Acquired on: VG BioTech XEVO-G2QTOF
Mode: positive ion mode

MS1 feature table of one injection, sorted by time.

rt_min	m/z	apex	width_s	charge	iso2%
12.80	132.531	9.0e2	2	-	-
12.80	144.990	5.7e2	2	-	-
12.80	169.973	4.0e2	1	-	-
12.80	154.989	3.7e2	2	-	-
12.80	92.502	7.3e2	2	-	-
12.80	89.506	6.2e2	2	-	-
12.80	125.974	4.2e2	1	-	-
12.80	89.008	4.0e2	2	-	-
12.80	91.010	8.7e2	1	-	-
12.80	174.957	8.1e2	2	-	-
12.80	92.504	5.1e2	1	-	-
12.81	167.013	8.1e2	2	-	-
12.81	224.993	4.1e2	1	-	-
12.81	202.997	3.4e2	1	-	-
12.81	102.033	8.7e2	1	-	-
12.81	284.908	8.0e2	1	-	-
12.81	133.035	3.6e2	1	-	-
12.81	236.956	3.5e2	2	-	-
12.81	203.970	5.0e2	2	-	-
12.81	160.985	4.1e2	3	-	-
12.81	157.995	4.1e2	1	-	-
12.81	272.010	3.7e2	2	-	-
12.82	125.967	5.1e2	1	-	-
12.82	243.884	3.5e2	1	-	-
12.82	167.011	5.1e2	1	-	-
12.83	154.988	3.7e2	1	-	-
12.83	284.906	3.9e2	1	-	-
12.84	160.982	4.5e2	1	-	-
12.84	108.023	3.8e2	1	-	-
12.84	91.007	3.8e2	2	-	-
12.86	224.988	5.3e2	2	1	-
12.86	124.956	3.8e2	1	-	-
12.87	186.958	3.8e2	2	-	-
12.88	130.007	4.8e2	1	-	-
12.88	89.507	7.3e2	2	-	-
12.88	168.998	3.7e2	1	-	-
12.88	130.491	4.4e2	2	-	-
12.88	108.962	4.6e2	2	-	-
12.88	224.996	3.7e2	1	-	-
12.89	89.505	7.7e2	1	-	-
12.89	140.951	6.0e2	3	-	-
12.89	127.973	4.0e2	3	-	-
12.89	174.955	9.7e2	1	-	-
12.89	172.958	7.0e2	1	-	-
12.89	183.966	3.5e2	1	-	-
12.90	172.956	9.6e2	1	-	-
12.90	176.953	4.9e2	1	-	-
12.90	125.964	5.0e2	1	-	-
12.90	154.964	4.3e2	1	-	-
12.91	224.990	3.7e2	1	-	-
12.91	258.912	5.6e2	2	-	-
12.91	258.884	4.9e2	1	-	-
12.91	243.883	4.2e2	1	-	-
12.91	256.917	1.1e3	3	-	-
12.91	249.913	5.2e2	2	-	-
12.92	213.890	4.8e2	1	-	-
12.92	160.983	4.7e2	2	-	-
12.92	284.911	7.9e2	2	-	-
12.93	256.919	7.4e2	1	-	-
12.93	253.911	4.6e2	1	-	-
12.93	354.838	4.1e2	2	1	73
12.93	243.886	3.7e2	4	-	-
12.93	254.916	1.1e3	2	-	-
12.93	149.932	3.6e2	1	-	-
12.93	341.809	3.7e2	3	-	-
12.93	242.887	5.7e2	2	-	-
12.94	213.889	3.6e2	1	-	-
12.94	144.982	8.1e2	5	-	-
12.95	178.992	4.2e2	5	-	-
12.95	284.911	3.4e2	1	-	-
12.95	111.521	7.5e2	5	-	-
12.95	254.918	7.4e2	1	-	-
12.96	156.992	4.5e2	1	-	-
12.96	130.010	5.2e2	1	-	-
12.96	171.990	3.7e2	1	-	-
12.96	242.889	4.7e2	3	-	-
12.96	186.959	5.7e2	1	-	-
12.96	140.952	5.1e2	4	-	-
12.97	182.964	7.0e2	3	-	-
12.97	223.991	7.0e2	1	-	-
12.97	182.962	7.4e2	2	-	-
12.97	110.521	1.0e3	6	-	-
12.98	158.002	9.5e2	5	-	-
12.98	180.990	4.0e2	2	-	-
13.01	111.985	4.8e2	4	-	-
13.01	223.984	3.6e2	2	-	-
13.01	182.962	7.4e2	2	-	-
13.01	172.958	3.5e2	2	-	-
13.02	169.966	8.4e2	5	2	-
13.02	154.967	7.0e2	6	-	-
13.02	183.986	4.3e2	5	-	-
13.02	181.978	3.6e2	4	-	-
13.02	109.022	4.7e2	5	-	-
13.02	186.982	5.9e2	7	-	-
13.03	184.985	1.0e3	8	-	-
13.03	142.959	3.5e2	4	-	-
13.03	143.958	4.4e2	6	-	-
13.04	202.951	9.2e2	11	1	-
13.04	282.917	3.9e2	1	-	-
13.04	111.983	4.4e2	1	-	-
13.04	142.961	3.7e2	2	-	-
13.05	149.991	4.1e2	1	-	-
13.05	115.963	3.5e2	1	-	-
13.05	159.966	6.5e2	5	-	-
13.05	182.962	8.4e2	1	1	-
13.06	180.991	4.4e2	3	-	-
13.06	140.994	3.5e2	1	-	-
13.06	98.512	9.2e2	7	-	-
13.07	178.990	3.5e2	2	-	-
13.08	128.972	3.5e2	1	-	-
13.08	159.971	3.7e2	1	-	-
13.09	159.967	5.4e2	1	-	-
13.09	143.959	6.1e2	6	-	-
13.09	156.966	4.8e2	3	-	-
13.09	96.961	5.7e2	3	-	-
13.09	154.967	7.5e2	9	-	-
13.10	158.004	5.2e2	2	-	-
13.10	172.956	3.7e2	1	-	-
13.10	139.987	3.7e2	2	-	-
13.11	156.967	5.1e2	1	-	-
13.12	199.989	5.7e2	11	-	-
13.12	126.971	5.0e2	2	-	-
13.12	219.928	3.7e2	1	-	-
13.14	158.001	4.6e2	1	-	-
13.14	114.967	4.3e2	2	-	-
13.15	202.949	6.4e2	1	-	-
13.16	98.512	6.4e2	3	-	-
13.17	182.962	6.6e2	7	1	-
13.17	169.975	7.1e2	1	-	-
13.18	241.883	4.5e2	3	-	-
13.18	142.961	5.4e2	3	-	-
13.18	143.953	4.1e2	1	-	-
13.19	90.504	3.7e2	1	-	-
13.20	202.948	6.4e2	1	-	-
13.20	145.931	3.8e2	1	-	-
13.20	202.951	7.6e2	7	-	-
13.21	199.987	5.3e2	3	1	-
13.21	156.962	4.5e2	1	-	-
13.21	169.962	4.4e2	1	-	-
13.21	159.965	8.1e2	5	-	-
13.22	117.934	3.6e2	3	-	-
13.22	126.971	3.8e2	2	-	-
13.23	199.988	4.9e2	1	-	-
13.24	96.961	6.7e2	5	-	-
13.25	158.003	4.8e2	3	-	-
13.25	110.520	3.9e2	0	-	-
13.25	182.962	5.5e2	1	-	-
13.25	169.976	7.1e2	7	-	-
13.25	184.983	6.1e2	1	-	-
13.25	156.966	6.8e2	4	1	-
13.26	142.960	7.0e2	2	-	-
13.27	169.967	4.1e2	2	-	-
13.29	184.985	7.3e2	9	-	-
13.29	98.512	4.0e2	0	-	-
13.29	163.942	3.8e2	1	-	-
13.29	258.886	5.3e2	1	-	-
13.29	154.966	5.2e2	4	-	-
13.30	142.959	4.5e2	2	-	-
13.30	89.507	5.2e2	3	-	-
13.31	169.965	3.6e2	1	2	-
13.31	96.962	6.5e2	1	-	-
13.32	145.929	4.0e2	5	-	-
13.32	182.961	5.4e2	5	-	-
13.33	142.956	4.0e2	1	-	-
13.33	154.989	4.2e2	5	-	-
13.34	154.965	3.7e2	1	-	-
13.34	96.960	6.9e2	10	-	-
13.34	97.964	3.7e2	1	-	-
13.35	154.966	4.6e2	2	-	-
13.35	158.000	3.7e2	2	-	-
13.35	258.889	3.7e2	0	1	-
13.36	156.968	3.8e2	1	-	-
13.37	154.969	5.4e2	1	-	-
13.37	258.886	4.0e2	3	1	-
13.37	182.959	3.6e2	0	-	-
13.39	169.974	4.2e2	2	-	-
13.40	159.963	6.2e2	1	-	-
13.40	117.937	4.2e2	1	-	-
13.40	142.957	5.4e2	1	-	-
13.40	156.965	4.6e2	6	-	-
13.41	110.018	3.7e2	1	-	-
13.41	110.020	3.5e2	1	-	-
13.42	142.964	5.4e2	2	-	-
13.43	159.967	9.8e2	16	1	-
13.43	154.965	4.2e2	3	-	-
13.44	111.020	3.8e2	0	-	-
13.44	142.956	4.6e2	1	-	-
13.44	145.954	3.4e2	1	-	-
13.45	182.960	5.4e2	4	-	-
13.46	142.961	7.5e2	7	-	-
13.47	117.936	4.1e2	1	-	-
13.47	154.965	3.5e2	0	-	-
13.48	182.964	4.2e2	1	-	-
13.49	145.957	3.7e2	3	-	-
13.52	143.959	9.0e2	12	-	-
13.53	139.963	8.0e2	6	-	-
13.53	107.948	4.3e2	2	-	-
13.54	145.954	3.8e2	3	-	-
13.55	258.885	3.7e2	2	1	-
13.55	156.967	3.6e2	4	-	-
13.56	184.989	4.8e2	1	-	-
13.56	184.984	4.3e2	0	-	-
13.57	146.937	5.1e2	2	-	-
13.58	184.985	4.6e2	7	-	-
13.59	96.960	3.9e2	2	-	-
13.59	142.961	5.9e2	2	-	-
13.60	139.966	3.8e2	1	-	-
13.61	145.929	6.6e2	5	-	-
13.62	142.958	5.4e2	1	-	-
13.63	145.954	3.6e2	2	-	-
13.63	139.965	6.0e2	1	-	-
13.63	96.960	4.4e2	1	-	-
13.63	154.968	3.5e2	2	-	-
13.63	97.969	6.3e2	1	-	-
13.64	163.940	7.8e2	7	-	-
13.64	107.950	4.9e2	3	1	-
13.65	142.960	6.7e2	7	-	-
13.66	182.962	4.2e2	2	-	-
13.66	139.964	5.8e2	4	-	-
13.68	96.960	3.6e2	5	-	-
13.68	97.969	8.2e2	3	-	-
13.69	182.962	4.0e2	1	-	-
13.72	184.986	4.0e2	3	-	-
13.74	100.932	3.8e2	2	-	-
13.76	142.961	6.7e2	5	-	-
13.76	145.926	4.2e2	1	-	-
13.78	100.932	4.3e2	4	-	-
13.78	184.985	4.3e2	5	-	-
13.79	186.953	6.1e2	1	-	-
13.80	184.982	4.0e2	1	-	-
13.86	142.965	3.7e2	1	-	-
13.89	100.929	4.4e2	1	-	-
13.89	164.947	4.1e2	1	-	-
13.89	100.932	5.0e2	1	-	-
13.90	182.987	5.6e2	1	-	-
13.91	139.963	7.0e2	8	-	-
13.91	97.969	7.5e2	2	1	-
13.91	136.953	6.0e2	5	-	-
13.92	184.981	3.4e2	1	-	-
13.93	142.960	6.1e2	6	-	-
13.94	142.964	3.9e2	1	-	-
13.96	164.945	4.4e2	1	-	-
13.96	163.943	5.3e2	1	-	-
13.98	136.952	5.8e2	7	-	-
13.99	146.937	8.3e2	11	-	-
14.00	164.947	4.7e2	4	-	-
14.05	100.931	3.8e2	2	-	-
14.05	184.985	4.0e2	3	-	-
14.07	136.953	6.6e2	3	-	-
14.07	117.934	6.9e2	8	-	-
14.08	182.984	5.2e2	3	-	-
14.08	182.986	5.3e2	5	-	-
14.08	139.966	4.5e2	0	-	-
14.10	164.949	3.6e2	1	-	-
14.10	163.942	4.9e2	1	-	-
14.12	164.945	3.6e2	2	-	-
14.14	178.945	3.7e2	1	-	-
14.14	182.982	6.3e2	1	-	-
14.15	96.962	3.5e2	1	-	-
14.17	139.965	4.6e2	2	-	-
14.17	117.937	5.5e2	1	-	-
14.18	145.929	6.5e2	5	-	-
14.22	182.986	6.8e2	3	-	-
14.24	142.961	4.5e2	5	-	-
14.25	182.984	5.8e2	3	-	-
14.26	159.963	4.6e2	1	-	-
14.27	96.962	3.6e2	1	-	-
14.30	182.983	4.2e2	2	-	-
14.30	139.963	3.9e2	4	-	-
14.30	117.934	8.0e2	11	-	-
14.30	96.960	3.5e2	4	-	-
14.33	159.971	4.0e2	1	-	-
14.33	143.955	3.5e2	2	-	-
14.35	182.985	6.5e2	5	-	-
14.36	117.935	8.7e2	4	-	-
14.36	97.969	3.7e2	1	-	-
14.38	107.950	6.5e2	2	-	-
14.39	139.964	3.6e2	4	-	-
14.39	97.969	3.6e2	3	-	-
14.40	146.937	4.8e2	6	-	-
14.41	159.967	6.6e2	1	-	-
14.48	143.956	5.1e2	1	-	-
14.49	96.960	3.9e2	4	-	-
14.56	142.961	4.2e2	3	-	-
14.57	146.937	3.8e2	2	-	-
14.59	184.987	3.6e2	1	-	-
14.60	97.968	6.3e2	1	-	-
14.60	182.986	4.4e2	4	-	-
14.60	96.961	4.4e2	3	-	-
14.60	142.958	4.1e2	1	-	-
14.61	159.971	3.5e2	2	-	-
14.63	145.931	5.0e2	1	-	-
14.64	159.967	6.4e2	4	-	-
14.65	136.953	3.5e2	2	-	-
14.66	182.984	4.1e2	2	-	-
14.66	96.961	3.9e2	3	-	-
14.67	107.952	5.4e2	1	-	-
14.68	156.966	3.6e2	1	-	-
14.69	143.959	8.0e2	1	-	-
14.69	159.965	5.2e2	1	-	-
14.69	139.963	3.9e2	4	1	-
14.71	182.987	4.5e2	1	-	-
14.72	182.986	3.5e2	2	-	-
14.73	96.961	3.6e2	1	-	-
14.76	139.962	4.4e2	2	-	-
14.77	159.967	5.0e2	4	-	-
14.77	146.936	4.0e2	1	-	-
14.79	142.958	4.2e2	2	-	-
14.79	96.961	3.8e2	1	-	-
14.81	97.968	4.6e2	4	1	-
14.82	139.963	3.7e2	1	-	-
14.83	107.950	5.2e2	4	-	-
14.85	142.960	3.9e2	4	-	-
14.86	159.966	5.2e2	2	1	-
14.88	97.967	4.0e2	1	-	-
14.88	159.968	4.0e2	1	-	-
14.88	113.967	3.8e2	1	-	-
14.88	182.986	4.2e2	1	-	-
14.90	139.963	3.8e2	4	-	-
14.92	182.987	3.8e2	1	-	-
14.93	182.985	3.6e2	1	-	-
14.95	182.984	3.8e2	0	-	-
14.97	97.970	3.9e2	2	-	-
14.97	107.951	4.7e2	3	-	-
